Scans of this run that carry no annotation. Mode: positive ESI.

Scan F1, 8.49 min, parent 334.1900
317.075 100
97.132 36
169.088 34
113.069 30
99.027 25
115.142 22
171.176 21
167.089 18
299.207 18
316.131 18

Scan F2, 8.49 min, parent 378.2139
318.211 100
360.112 85
99.044 81
280.056 70
337.133 58
128.954 57
196.938 55
245.294 50
319.011 49
226.933 48

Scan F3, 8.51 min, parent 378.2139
360.278 100
361.257 84
318.058 52
319.103 31
362.113 30
157.184 30
320.240 28
195.105 26
248.134 26
97.014 23

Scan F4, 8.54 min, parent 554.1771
371.073 100
537.301 38
519.094 27
536.241 11
535.380 8
548.261 4

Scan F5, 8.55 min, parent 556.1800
539.311 100
373.044 71
371.001 45
538.406 33
521.253 32
372.081 17
547.623 11
537.224 10
497.140 9
311.090 7

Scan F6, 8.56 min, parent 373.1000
357.069 100
287.008 81
268.997 54
285.011 21
266.999 15
286.011 14
267.999 8
283.050 8
301.060 6
341.038 4

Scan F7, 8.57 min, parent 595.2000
577.240 100
535.183 92
537.132 75
576.530 50
349.300 44
551.178 41
536.240 40
534.394 37
578.323 35
533.317 33

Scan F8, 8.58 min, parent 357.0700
268.985 100
268.055 54
266.999 35
287.078 26
285.998 8
341.135 8
285.054 8
270.093 6
340.187 6
271.060 5

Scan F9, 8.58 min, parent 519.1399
281.052 100
149.045 62
299.063 61
415.036 23
147.066 23
344.978 21
341.019 17
326.966 15
221.086 13
359.030 11

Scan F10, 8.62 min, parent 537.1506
519.419 100
520.168 93
504.205 43
477.005 40
479.112 36
528.383 22
281.240 20
478.132 17
491.406 16
452.903 15

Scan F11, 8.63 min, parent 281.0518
263.124 100
235.225 19
245.240 19
264.270 13
223.178 11
221.092 11
207.186 10
193.164 7
181.139 7
205.124 6

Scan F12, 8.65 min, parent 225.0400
209.030 100
211.009 22
166.160 8
166.957 7

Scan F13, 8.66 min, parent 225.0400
209.035 100
207.259 25
211.049 11
179.180 4

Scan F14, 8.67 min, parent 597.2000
579.104 100
537.153 48
372.219 42
557.183 36
538.312 35
539.331 34
375.148 33
449.120 32
553.197 27
580.257 24

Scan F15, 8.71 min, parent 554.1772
371.158 100
536.816 47
519.142 22
537.566 15
535.394 6
377.317 5
548.427 5

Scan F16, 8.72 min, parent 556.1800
539.356 100
373.109 66
538.343 27
521.230 27
371.159 16
372.154 13
536.721 12
493.216 11
497.193 11
309.138 7

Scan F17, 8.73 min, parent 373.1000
357.069 100
287.008 94
268.997 62
285.011 21
286.010 15
267.000 14
283.048 8
301.061 8
268.001 6
341.037 5

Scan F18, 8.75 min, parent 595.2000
577.328 100
537.357 98
535.266 63
507.349 37
551.312 33
465.247 27
521.401 23
578.251 23
339.069 22
553.214 21

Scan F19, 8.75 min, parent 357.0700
268.967 100
268.015 28
266.973 25
287.041 14
341.131 12
339.279 9
286.099 7
297.168 6
209.127 6
284.955 5

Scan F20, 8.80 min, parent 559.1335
550.011 100
541.336 17
550.963 7
542.385 6

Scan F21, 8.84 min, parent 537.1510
528.134 100
519.481 14
479.210 11
529.058 10
520.308 10
477.154 9
518.713 6
503.996 4

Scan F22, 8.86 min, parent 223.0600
205.159 100
207.079 33
177.084 31
166.204 28
206.249 24
163.085 20
165.123 17
124.067 17
187.192 13
151.183 12

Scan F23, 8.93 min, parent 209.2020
191.100 100
167.109 36
149.050 33
139.184 18
152.158 14
151.132 11
113.150 7
181.162 5

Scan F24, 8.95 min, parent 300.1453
283.203 100
282.171 48
240.251 17
241.176 11
265.204 9
239.292 7
254.271 7
242.217 6
223.160 5
215.044 5

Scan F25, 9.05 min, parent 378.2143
360.187 100
361.208 64
99.120 30
115.045 25
318.107 22
123.084 20
343.252 20
336.231 19
248.223 17
337.142 16

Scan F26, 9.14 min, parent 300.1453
283.091 100
282.193 68
241.159 15
242.122 11
240.193 11
255.155 8
254.127 8
210.088 7
265.142 7
258.070 6

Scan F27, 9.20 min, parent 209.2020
191.102 100
149.021 44
182.188 36
167.088 35
163.175 15
152.180 15
192.223 11
151.086 11
153.120 8
181.057 7

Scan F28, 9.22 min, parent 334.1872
317.234 100
171.056 44
316.263 42
101.045 38
97.128 33
169.144 27
99.024 25
115.073 23
167.129 22
113.152 19

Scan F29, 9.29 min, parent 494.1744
445.145 100
477.332 89
476.501 72
435.042 43
436.134 42
434.098 35
433.171 22
459.207 15
437.169 15
409.120 15

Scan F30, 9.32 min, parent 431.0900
343.017 100
361.028 64
149.045 29
342.020 22
341.019 21
360.031 15
359.030 13
151.042 12
147.066 11
431.088 8

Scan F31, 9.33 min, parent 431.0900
343.019 100
342.042 20
341.015 17
360.962 13

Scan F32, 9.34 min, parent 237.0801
219.139 100
104.045 30
179.150 23
177.189 16
191.242 15
220.270 12
195.195 12
123.093 9
209.166 6
138.161 6

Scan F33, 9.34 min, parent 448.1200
344.016 100
362.027 73
343.016 46
149.046 28
361.027 25
342.021 22
360.033 16
151.042 12
147.065 10
326.985 8

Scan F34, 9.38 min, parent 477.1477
459.279 100
460.205 62
419.167 29
417.146 27
468.694 19
458.542 18
441.232 13
432.936 13
418.157 9
442.157 9

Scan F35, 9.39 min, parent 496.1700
479.433 100
478.255 23
437.391 9
283.110 9
436.155 9
438.305 7
411.192 6
451.905 5

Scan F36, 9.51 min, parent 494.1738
477.294 100
476.310 70
475.450 42
434.140 27
435.193 20
433.195 17
409.024 16
459.348 13
436.163 12
437.212 11

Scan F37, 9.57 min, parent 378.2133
361.146 100
360.115 90
318.090 39
99.053 28
320.219 25
343.133 23
141.136 23
337.122 19
115.106 19
157.109 19

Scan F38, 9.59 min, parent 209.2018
191.132 100
167.005 37
149.134 35
139.152 21
192.237 16
152.180 13
153.160 13
100.018 11
151.091 10
181.163 6

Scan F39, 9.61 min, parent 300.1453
283.169 100
282.281 55
254.886 9
240.271 6
256.047 6
281.324 6
238.296 4
237.192 4
239.138 4

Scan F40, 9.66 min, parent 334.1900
317.212 100
101.064 39
115.057 37
113.102 35
97.121 35
171.153 28
167.169 27
109.143 27
257.089 24
111.087 19

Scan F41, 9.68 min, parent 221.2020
203.112 100
163.162 22
175.106 19
177.111 11
204.125 10
165.034 9
179.026 8
109.094 7
147.108 6
111.139 5

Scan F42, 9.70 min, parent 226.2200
208.179 100
100.138 68
166.189 63
209.236 44
123.084 22
180.126 19
168.189 13
184.174 12
72.006 10
173.194 10

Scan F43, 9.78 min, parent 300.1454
283.114 100
282.129 42
241.176 14
254.302 14
240.177 7
284.152 7
214.975 6
239.216 6
268.240 6
255.273 6

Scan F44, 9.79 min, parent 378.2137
99.044 100
262.046 79
97.065 76
141.091 74
280.060 59
274.224 50
92.989 48
206.227 43

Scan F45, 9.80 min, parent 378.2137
360.324 100
361.305 66
97.127 48
157.047 45
99.065 40
318.274 38
123.131 35
319.148 34
115.109 30
101.044 29

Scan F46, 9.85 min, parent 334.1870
317.202 100
97.047 50
149.059 38
316.320 34
171.148 33
169.140 32
115.144 30
299.093 27
167.114 24
112.986 24

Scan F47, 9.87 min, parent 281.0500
281.046 100
263.129 65
235.207 16
221.157 16
245.188 12
264.174 10
207.158 8
193.101 8
223.135 8
123.155 6

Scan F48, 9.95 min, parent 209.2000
191.098 100
149.121 47
167.172 34
139.170 29
152.175 16
163.113 14
151.037 10
192.223 9
100.058 9
153.116 8

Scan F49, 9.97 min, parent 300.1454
283.143 100
282.176 46
241.207 11
240.170 9
264.157 8
212.201 7
268.041 6
258.152 6
255.200 6
228.139 6

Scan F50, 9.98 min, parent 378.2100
97.065 100
99.044 95
123.081 75
360.288 65
232.848 64
164.881 61
342.174 58
233.048 58
128.954 56
349.117 56

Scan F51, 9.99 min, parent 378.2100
360.229 100
361.298 92
318.143 43
115.116 41
123.145 38
113.139 38
319.038 34
99.066 33
101.109 31
248.105 27

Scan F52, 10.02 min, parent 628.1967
371.109 100
593.137 60
223.045 56
611.401 37
445.132 25
207.012 11
610.411 7
584.129 6
355.183 5
543.132 5

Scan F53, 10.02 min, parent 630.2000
373.172 100
595.252 74
613.262 59
612.429 59
371.177 58
223.083 44
372.251 39
447.184 32
224.980 29
446.250 12

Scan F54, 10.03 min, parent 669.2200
609.222 100
611.166 71
651.386 68
625.136 34
584.126 31
539.434 24
595.399 23
652.500 21
633.206 20
481.216 19

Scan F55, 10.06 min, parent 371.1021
285.011 100
355.071 88
267.000 62
281.052 11
149.045 7
299.063 6
268.979 4

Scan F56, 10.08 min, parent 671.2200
611.291 100
653.322 51
613.308 36
551.334 36
663.352 33
467.017 33
449.135 25
541.293 21
620.855 19
517.285 18

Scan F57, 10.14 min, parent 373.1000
357.069 100
287.008 87
268.997 55
285.011 20
286.011 14
267.000 11
268.000 9
283.050 7
270.974 5
301.061 5

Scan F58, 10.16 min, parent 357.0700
268.989 100
268.009 61
267.001 35
287.082 19
285.974 11
269.858 9
341.129 8
270.984 7
285.108 6

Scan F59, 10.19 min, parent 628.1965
371.090 100
445.081 38
593.086 32
223.164 30
611.300 13
207.040 10
241.094 7
419.334 5
355.120 4

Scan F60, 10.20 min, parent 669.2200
650.617 100
652.462 71
587.070 66
651.710 63
371.004 54
595.518 51
611.387 50
307.193 50
333.277 46
609.484 44

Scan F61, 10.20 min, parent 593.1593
585.112 100
355.071 85
371.090 10
577.209 10
575.390 7
458.946 4

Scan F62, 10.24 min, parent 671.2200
653.528 100
613.303 55
541.348 44
652.889 38
449.091 36
611.134 35
233.175 34
525.112 30
555.328 28
654.419 27

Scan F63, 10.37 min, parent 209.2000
191.134 100
149.017 45
167.136 44
182.200 28
152.197 17
192.180 12
100.119 12
151.081 12
139.140 10
153.161 10

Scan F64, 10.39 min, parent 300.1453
283.186 100
282.167 24
243.069 9
240.067 8
177.214 6
212.142 6
214.912 6
241.281 5
242.117 5
255.215 5

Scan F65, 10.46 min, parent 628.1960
611.420 100
610.163 30
543.050 18
477.430 15
568.221 15
415.331 13
570.188 12
593.309 11
619.815 10
543.995 8

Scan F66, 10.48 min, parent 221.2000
203.170 100
179.194 27
163.133 19
161.170 17
204.150 17
177.221 13
137.174 13
193.193 10
147.189 9
165.153 9

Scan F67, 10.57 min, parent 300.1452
283.244 100
282.188 33
241.164 20
240.138 9
281.242 7
258.049 7
265.170 6
225.048 5
264.214 5
226.241 5

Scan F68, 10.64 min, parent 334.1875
317.148 100
316.087 37
101.059 34
171.035 31
167.171 29
97.073 29
169.078 25
109.124 24
115.038 24
113.064 23

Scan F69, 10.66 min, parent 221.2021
203.243 100
175.155 30
204.222 24
163.127 19
179.112 18
177.170 16
165.186 12
125.087 8
162.091 7
149.006 7

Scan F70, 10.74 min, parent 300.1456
283.092 100
282.222 35
241.023 11
264.291 7
254.254 7
240.003 7
212.156 7
258.097 4
256.143 4

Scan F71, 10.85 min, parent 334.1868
317.145 100
316.110 49
101.048 39
299.173 37
171.089 37
115.119 33
97.051 32
113.034 27
274.839 23
157.095 21

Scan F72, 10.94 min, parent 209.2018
191.125 100
149.067 43
167.102 36
182.157 26
152.179 26
139.156 23
192.215 12
151.124 8
181.139 7
163.097 5

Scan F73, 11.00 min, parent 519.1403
281.052 100
149.046 59
299.063 55
415.039 24
344.978 23
326.967 21
147.066 17
341.018 16
221.085 14
223.064 8

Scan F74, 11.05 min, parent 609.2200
591.272 100
549.093 69
551.235 43
592.417 31
439.325 20
565.235 16
573.219 15
527.307 14
524.258 14
550.060 12

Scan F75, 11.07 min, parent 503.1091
281.052 100
149.045 94
299.063 61
415.038 50
344.978 35
147.066 33
326.967 30
221.085 25
341.019 24
359.030 14

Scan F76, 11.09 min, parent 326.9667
326.967 100
215.071 6
137.024 2
105.034 1
311.943 1
249.148 1

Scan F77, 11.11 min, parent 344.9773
327.272 100
328.260 42
271.166 33
284.777 32
303.025 16
299.090 16
301.160 16
227.186 16
263.145 15
287.073 14

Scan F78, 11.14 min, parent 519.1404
281.052 100
149.046 56
299.063 54
344.978 26
326.967 24
147.066 24
415.040 22
221.086 15
359.031 14
341.019 6

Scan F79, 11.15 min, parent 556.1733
223.065 100
281.052 89
355.071 78
299.062 49
225.045 34
285.011 15
207.033 14
297.085 12
267.000 7
371.102 5

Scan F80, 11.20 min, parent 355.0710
267.029 100
337.111 34
285.057 15
295.053 11
268.007 10
309.286 7
339.217 6
269.002 6
319.271 5
297.080 5

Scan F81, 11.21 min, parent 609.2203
591.651 100
549.405 54
551.371 44
590.871 43
592.567 42
550.619 32
573.200 30
527.195 24
521.190 24
479.297 22

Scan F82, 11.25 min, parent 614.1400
597.149 100
579.084 63
415.272 8
553.935 4

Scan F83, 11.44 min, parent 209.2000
191.116 100
149.062 36
182.203 28
167.078 26
152.187 17
139.107 16
151.117 12
124.155 7
135.125 6
113.046 6

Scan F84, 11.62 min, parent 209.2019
191.072 100
149.021 59
167.072 38
139.110 29
182.210 29
151.050 12
192.203 9
181.165 8
153.156 6

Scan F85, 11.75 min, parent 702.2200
355.071 100
223.064 26
341.019 25
429.090 24
281.052 20
359.028 17
133.086 15
371.105 13
285.010 12
299.063 10

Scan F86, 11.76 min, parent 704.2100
357.069 100
355.071 86
356.072 47
223.065 37
431.088 32
341.019 27
343.017 23
281.052 18
342.019 17
359.030 17

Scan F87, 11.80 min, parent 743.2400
521.224 100
520.114 80
725.456 73
685.378 61
561.087 55
479.392 52
686.392 51
614.862 51
726.457 51
339.182 48

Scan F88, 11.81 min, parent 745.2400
728.546 100
727.308 84
557.120 29
542.902 28
374.875 25
300.972 25
253.176 24
209.115 24
315.378 23
685.996 23

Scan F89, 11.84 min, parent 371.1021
285.011 100
355.071 84
267.000 60
281.052 9
299.062 6
149.045 6

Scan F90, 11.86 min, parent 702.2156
355.071 100
341.019 49
281.052 37
223.064 29
359.030 24
285.011 22
299.063 17
429.090 12
267.000 12
225.043 10

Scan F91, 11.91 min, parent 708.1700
673.210 100

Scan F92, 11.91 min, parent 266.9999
267.000 100
250.969 3
169.087 1
123.080 1
129.074 1

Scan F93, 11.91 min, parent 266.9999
249.311 100
169.118 66
209.232 45
231.122 29
207.247 22
224.970 22
239.210 19
123.095 18
252.202 13
250.248 12

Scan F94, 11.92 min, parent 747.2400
729.780 100
687.068 92
739.345 45
376.160 39
591.258 38
728.926 36
689.253 36
619.265 34
432.117 32
703.590 31

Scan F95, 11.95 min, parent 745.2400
687.256 100
415.251 58
727.623 56
725.188 54
671.409 48
610.097 40
477.236 36
523.432 34
685.624 32
383.108 31

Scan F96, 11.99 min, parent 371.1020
285.011 100
355.071 83
267.000 55
281.052 10
299.062 7
339.040 5
149.045 5

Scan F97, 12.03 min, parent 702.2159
355.071 100
341.019 40
223.065 28
281.052 26
285.010 23
359.029 22
429.088 14
267.000 13
149.045 12
225.045 11

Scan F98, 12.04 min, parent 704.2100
669.317 100
447.188 57
668.470 27
445.115 27
446.136 26
371.144 25
373.137 23
431.167 20
372.308 18
224.994 13

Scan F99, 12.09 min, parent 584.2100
521.056 100
567.444 11
373.075 7
371.084 4

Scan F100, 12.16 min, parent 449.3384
449.341 100
345.015 55
128.954 35
340.121 33
363.029 33
362.025 32
343.015 30
361.027 28
389.050 26
126.113 26

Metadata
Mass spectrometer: LTQ Velos ETD
Method: lipidomics LC-MS/MS positive mode
Run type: blank
Title: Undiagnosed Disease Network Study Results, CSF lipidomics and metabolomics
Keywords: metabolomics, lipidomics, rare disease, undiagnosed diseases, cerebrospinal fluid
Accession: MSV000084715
